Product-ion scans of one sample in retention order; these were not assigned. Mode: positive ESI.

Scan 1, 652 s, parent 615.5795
strong (>30%): 615.583
weak (<5%): 614.009 613.410 613.328 612.898 612.411 612.326 611.884 601.285 574.358 573.364 558.005 362.946 303.186 254.948 237.143 204.918 87.043

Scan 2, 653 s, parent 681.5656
strong (>30%): 681.565 365.136 337.103
medium (5-30%): 678.413 366.140 338.108
weak (<5%): 679.457 678.556 663.445 551.334 437.283 367.140 365.073 339.104 309.207 282.280

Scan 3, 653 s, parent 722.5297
strong (>30%): 719.496 685.438 679.466 621.419 563.377 505.340 467.817 467.305 447.291 438.287 409.265 325.221 267.176 186.123 175.131 117.091 101.095 99.079

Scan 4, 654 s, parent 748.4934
strong (>30%): 726.496 726.169 725.830 725.499
medium (5-30%): 746.528 746.188 745.838 745.577 745.499 745.174 744.835 744.493 726.825 676.574 615.576 351.223 309.277 271.859

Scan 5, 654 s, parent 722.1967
strong (>30%): 685.432 679.462 621.419 563.377 525.346 505.330 496.327 467.305 447.293 438.289 389.256 305.871 283.260 267.179 247.832 244.165 175.132 117.090

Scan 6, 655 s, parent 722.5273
strong (>30%): 685.436 679.460 621.416 563.372 525.351 505.330 496.832 496.333 467.306 447.293 438.788 438.287 389.248 380.248 306.203 186.124 117.090 99.079

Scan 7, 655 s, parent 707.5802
strong (>30%): 707.579 365.135
medium (5-30%): 705.800 705.467 704.975 704.472 367.142 366.135 244.164 117.091 87.041
weak (<5%): 705.669 696.003 612.410 365.080 311.720 186.125 137.104

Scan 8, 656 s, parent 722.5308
strong (>30%): 685.436 679.457 621.416 563.373 505.330 496.830 496.332 467.309 447.295 438.289 409.269 389.253 305.870 247.828 186.127 117.090 99.080 81.030

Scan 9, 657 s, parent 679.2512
strong (>30%): 365.135 337.105
medium (5-30%): 677.412 366.139 338.109
weak (<5%): 676.607 675.462 663.447 551.324 283.264

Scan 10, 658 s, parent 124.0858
strong (>30%): 124.086
weak (<5%): 122.094 83.055

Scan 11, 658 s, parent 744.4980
strong (>30%): 744.500 726.169 725.832 725.498
medium (5-30%): 742.840 742.594 742.498 741.565 726.493 676.620 403.243 371.244 337.107 309.280 200.119 175.132 87.043 81.032

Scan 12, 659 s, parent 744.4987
strong (>30%): 744.496 726.168 725.827 725.496
medium (5-30%): 742.852 742.506 741.589 741.187 726.502 703.520 337.101 310.274 244.173 229.139 204.136 200.124 99.077 87.044

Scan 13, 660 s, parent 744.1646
strong (>30%): 744.165 742.506 726.173 725.831 725.498
medium (5-30%): 742.550 740.626 740.594 726.833 591.378 525.342 495.321 445.286 430.912 276.847 229.046 175.140 87.043

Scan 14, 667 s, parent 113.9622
strong (>30%): 113.963 90.946
medium (5-30%): 108.957 100.941
weak (<5%): 100.927 89.998 89.952 88.999 74.938

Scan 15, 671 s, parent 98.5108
strong (>30%): 96.008 87.004
medium (5-30%): 97.008 94.989 88.005 86.007 78.997 77.997
weak (<5%): 96.989

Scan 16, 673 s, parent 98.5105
strong (>30%): 96.008 87.004
medium (5-30%): 97.006 90.946 88.002 86.003 80.973
weak (<5%): 93.988 88.863 87.043 78.995 77.997

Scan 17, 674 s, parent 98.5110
strong (>30%): 96.008 87.003
medium (5-30%): 90.948 88.007
weak (<5%): 97.006 95.975 95.002 86.005 79.017 77.998 77.000

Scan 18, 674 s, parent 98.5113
strong (>30%): 96.009 87.003
medium (5-30%): 97.009
weak (<5%): 95.085 86.981 86.006 80.976 79.017 77.998 74.952

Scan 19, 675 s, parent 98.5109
strong (>30%): 96.007 87.002
medium (5-30%): 97.006 90.947 88.022 87.106 87.082 86.004 80.971 77.996

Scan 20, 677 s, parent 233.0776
strong (>30%): 233.079 211.940
medium (5-30%): 229.939 221.072 215.016 209.155 208.935 206.927 205.941 201.929 197.012 188.925 185.938 180.909 175.873 168.920 131.979 105.032

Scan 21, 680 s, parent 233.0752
strong (>30%): 233.078
medium (5-30%): 229.889 218.067 211.940 209.071 193.926 190.961 188.924 179.007 170.909 105.031
weak (<5%): 209.026 202.959 201.926 200.934 197.005 190.150 168.917

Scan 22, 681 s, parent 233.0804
strong (>30%): 233.077
medium (5-30%): 229.946 215.021 211.944 193.929 188.923 179.006 170.915 149.946 105.033
weak (<5%): 228.956 209.062 204.942 201.947 185.933 165.054 152.050 132.974

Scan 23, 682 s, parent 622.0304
strong (>30%): 622.032
medium (5-30%): 608.008 569.971 548.465 541.728 540.014 538.843 463.719 442.261 401.325 351.960 287.943 247.929 244.878 228.914 170.963 150.062 137.066

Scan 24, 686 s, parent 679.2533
strong (>30%): 365.137 337.106
medium (5-30%): 658.883 621.220 609.836 583.928 560.234 485.721 474.957 420.776 404.773 366.143 338.103 332.798 332.158 330.839 307.752 163.072

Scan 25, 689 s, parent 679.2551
strong (>30%): 365.135 337.098
medium (5-30%): 661.402 656.743 558.207 539.692 518.279 516.915 459.195 439.732 395.735 366.149 366.124 365.335 365.091 339.104 338.110 163.072

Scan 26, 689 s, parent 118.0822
strong (>30%): 118.084
medium (5-30%): 90.947 76.928
weak (<5%): 94.946

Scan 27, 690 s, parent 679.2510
strong (>30%): 365.137 337.104
medium (5-30%): 637.347 635.205 603.193 585.238 580.833 564.658 520.823 478.787 366.141 338.119 267.877 265.116 233.082 163.074
weak (<5%): 367.278 337.002

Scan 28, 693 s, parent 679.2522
strong (>30%): 365.134 337.107
medium (5-30%): 616.113 482.847 444.711 432.801 366.141 339.024 149.059
weak (<5%): 516.612 490.975 481.266 420.810 367.141 365.091 338.113 337.013 106.019

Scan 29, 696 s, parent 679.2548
strong (>30%): 366.143 365.136 337.105
medium (5-30%): 637.552 633.713 623.826 622.177 579.053 576.651 472.826 367.134 339.118 338.113 318.992 215.020 204.091 116.995 116.839

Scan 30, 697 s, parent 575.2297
strong (>30%): 365.133 337.107 261.106
medium (5-30%): 530.785 515.698 501.018 499.004 497.102 409.804 394.847 386.877 366.144 365.405 338.102 320.316 315.831 315.126 105.035

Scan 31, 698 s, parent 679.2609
strong (>30%): 365.135 337.102
medium (5-30%): 630.201 583.290 366.140 338.098 267.820 105.030 79.020
weak (<5%): 677.308 582.909 562.702 561.351 542.347 444.686 365.034 266.898 163.076

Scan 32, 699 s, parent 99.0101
strong (>30%): 96.009 87.005
medium (5-30%): 97.024 90.948

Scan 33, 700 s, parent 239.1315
strong (>30%): 163.072 105.031
medium (5-30%): 232.979 211.941 208.983 204.060 195.052 188.920 186.931 183.068 164.077 164.046 164.015 163.903 160.943 150.971 117.092 77.033

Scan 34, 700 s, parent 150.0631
strong (>30%): 150.060 105.033
medium (5-30%): 139.982 135.099 132.007 77.036
weak (<5%): 144.980 95.042

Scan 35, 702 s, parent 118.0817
strong (>30%): 118.083
medium (5-30%): 101.003 85.944

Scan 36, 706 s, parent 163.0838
strong (>30%): 105.031
medium (5-30%): 161.083 151.018 148.967 136.945 117.975 106.030 98.974 92.948

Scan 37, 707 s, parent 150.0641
strong (>30%): 150.063 105.032
medium (5-30%): 132.001 131.931 112.958
weak (<5%): 122.017

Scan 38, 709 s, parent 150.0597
strong (>30%): 150.062 105.032
medium (5-30%): 136.045 132.095 131.999 126.997 112.019 106.036 95.048 89.059

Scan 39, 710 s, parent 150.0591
strong (>30%): 150.062 105.032
medium (5-30%): 110.005 99.000 89.062 77.041
weak (<5%): 144.961 106.029

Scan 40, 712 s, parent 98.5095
strong (>30%): 96.008 87.002

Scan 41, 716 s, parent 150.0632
strong (>30%): 150.062 105.032
medium (5-30%): 126.972 77.036
weak (<5%): 127.007 124.023 122.011 104.007

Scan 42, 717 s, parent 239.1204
strong (>30%): 163.074 105.033
medium (5-30%): 235.087 224.938 211.947 207.930 204.057 193.937 188.922 184.956 180.909 178.951 176.807 171.919 164.077 150.982 95.047 83.086

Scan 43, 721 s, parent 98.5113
strong (>30%): 87.002
medium (5-30%): 96.992

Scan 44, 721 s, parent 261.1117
strong (>30%): 261.109
medium (5-30%): 250.925 232.042 221.017 213.973 197.945 178.999 95.083
weak (<5%): 259.186 259.120 227.162 198.966 191.005 161.094 145.015

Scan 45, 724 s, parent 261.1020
strong (>30%): 245.213 244.902 234.029 225.019 220.988 220.923 214.930 209.067 203.914 202.014 178.980 167.059 149.134 146.955 120.045 113.961 79.053

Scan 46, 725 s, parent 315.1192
strong (>30%): 149.058
medium (5-30%): 150.062 105.032

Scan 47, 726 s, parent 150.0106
strong (>30%): 105.033
medium (5-30%): 150.013 139.096 106.037
weak (<5%): 146.026 132.001 123.017 97.061 77.033

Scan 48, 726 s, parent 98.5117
strong (>30%): 96.008 87.003 82.998 77.995
medium (5-30%): 88.004

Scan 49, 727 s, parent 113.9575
strong (>30%): 113.961 90.946
medium (5-30%): 100.941
weak (<5%): 108.956 98.906

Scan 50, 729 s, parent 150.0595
strong (>30%): 105.032
medium (5-30%): 131.999 131.972 131.927 123.962 122.019 106.037 96.052 95.048 78.995
weak (<5%): 146.034

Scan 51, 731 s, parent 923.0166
strong (>30%): 923.014 789.989 677.975
medium (5-30%): 790.998 678.972 675.984 565.960 453.951 451.956 431.950 341.939 321.929 250.909 247.930 245.937 229.920
weak (<5%): 545.959 319.933

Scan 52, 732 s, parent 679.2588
strong (>30%): 365.136 337.105
medium (5-30%): 366.135 338.106 338.076
weak (<5%): 612.209 603.962 584.028 519.898 502.654 485.996 367.147 365.185 365.083 363.844 337.677 337.010 105.032

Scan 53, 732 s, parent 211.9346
strong (>30%): 149.058 105.032
medium (5-30%): 195.922 188.919 150.064
weak (<5%): 193.847 187.980 179.032 175.941 162.003 131.977 106.037 84.958

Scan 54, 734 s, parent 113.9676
strong (>30%): 90.946
medium (5-30%): 108.956 100.943 93.071 90.000
weak (<5%): 95.011

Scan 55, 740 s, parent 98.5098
strong (>30%): 87.004
medium (5-30%): 97.007 96.007 90.946 80.971

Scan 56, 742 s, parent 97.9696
strong (>30%): 96.007 87.001
medium (5-30%): 97.967 77.998

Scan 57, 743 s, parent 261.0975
strong (>30%): 237.951 227.929 225.108 221.120 221.020 212.984 212.091 202.907 179.008 172.947 149.102 143.100 111.042

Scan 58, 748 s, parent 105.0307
strong (>30%): 105.032 77.038
medium (5-30%): 97.096

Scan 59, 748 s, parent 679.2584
strong (>30%): 366.139 365.136 337.103
medium (5-30%): 608.474 540.877 367.135 365.086 338.099 282.081
weak (<5%): 660.946 642.659 632.229 597.468 577.708 390.851 339.118 163.074 105.032

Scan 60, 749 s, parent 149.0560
strong (>30%): 149.059
medium (5-30%): 105.033
weak (<5%): 138.035 132.007 77.037

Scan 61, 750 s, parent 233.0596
strong (>30%): 220.962 215.026 191.933 159.010 105.030
medium (5-30%): 228.915 227.960 211.983 211.937 193.936 180.908 180.887 179.001 85.922

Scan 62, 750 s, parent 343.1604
strong (>30%): 163.074 105.032
medium (5-30%): 283.030 164.077 149.057
weak (<5%): 328.022 323.249 316.380 310.886 302.015 235.007 216.034 165.077 162.942 106.035 105.005

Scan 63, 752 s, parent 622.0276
strong (>30%): 622.022
medium (5-30%): 547.878 539.944 484.834 477.982 472.495 451.045 444.210 391.969 354.931 337.098 335.180 265.944 254.920 248.916 237.227 208.960 105.034

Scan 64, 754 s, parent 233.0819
strong (>30%): 209.061 105.033
medium (5-30%): 218.072 215.146 215.018 210.932 209.947 205.005 201.930 183.041 176.154 173.085 163.076 154.941 130.974 119.001 106.040 100.965

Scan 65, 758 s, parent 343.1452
strong (>30%): 163.075 105.034
medium (5-30%): 164.078
weak (<5%): 296.100 295.183 283.270 244.858 243.902 238.999 172.946 164.992 164.026 163.996 149.061

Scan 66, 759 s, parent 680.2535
strong (>30%): 365.136 337.103
medium (5-30%): 366.140 338.111
weak (<5%): 672.579 559.831 557.938 482.749 472.732 367.140 337.910 334.993 299.955 204.075 193.994 163.079 126.054 94.122

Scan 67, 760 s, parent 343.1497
strong (>30%): 163.074
medium (5-30%): 164.080 149.057 105.033
weak (<5%): 316.854 313.059 307.053 304.891 281.028 246.916 221.006 165.996 151.010 142.931

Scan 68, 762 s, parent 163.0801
strong (>30%): 105.031
medium (5-30%): 159.968 136.996 136.954 117.965 115.976 104.949 99.039 86.020 77.036

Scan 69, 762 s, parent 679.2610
strong (>30%): 365.135 337.105
medium (5-30%): 366.141 338.108
weak (<5%): 405.391 401.877 351.913 326.878 326.057 325.881 243.105

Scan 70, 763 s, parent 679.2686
strong (>30%): 365.134 337.104
medium (5-30%): 366.138 338.107
weak (<5%): 612.548 538.997 527.811 508.783 491.744 471.218 467.021 459.907 430.750 338.078 337.037

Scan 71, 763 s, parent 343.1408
strong (>30%): 163.075 105.033
medium (5-30%): 283.025 164.076 163.043
weak (<5%): 332.902 323.221 317.854 288.958 285.009 261.003 244.087 209.112 188.924 159.884 135.039 132.097 106.033

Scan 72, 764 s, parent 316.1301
strong (>30%): 149.059
medium (5-30%): 150.064 105.032

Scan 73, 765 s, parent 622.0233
strong (>30%): 622.027
medium (5-30%): 579.463 563.637 559.064 554.381 524.667 468.447 443.375 437.988 413.972 400.781 373.974 343.820 338.106 337.106 327.960 287.939 228.000

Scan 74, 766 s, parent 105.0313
strong (>30%): 105.033
medium (5-30%): 95.048 90.965 77.035

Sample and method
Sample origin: Homo sapiens
MS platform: maXis
Study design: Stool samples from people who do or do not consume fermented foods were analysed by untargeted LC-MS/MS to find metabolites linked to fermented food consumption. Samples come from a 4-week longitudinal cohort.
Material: feces
Data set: Danone fermentation study
Tags: fecal, fermentation, fermented foods
MassIVE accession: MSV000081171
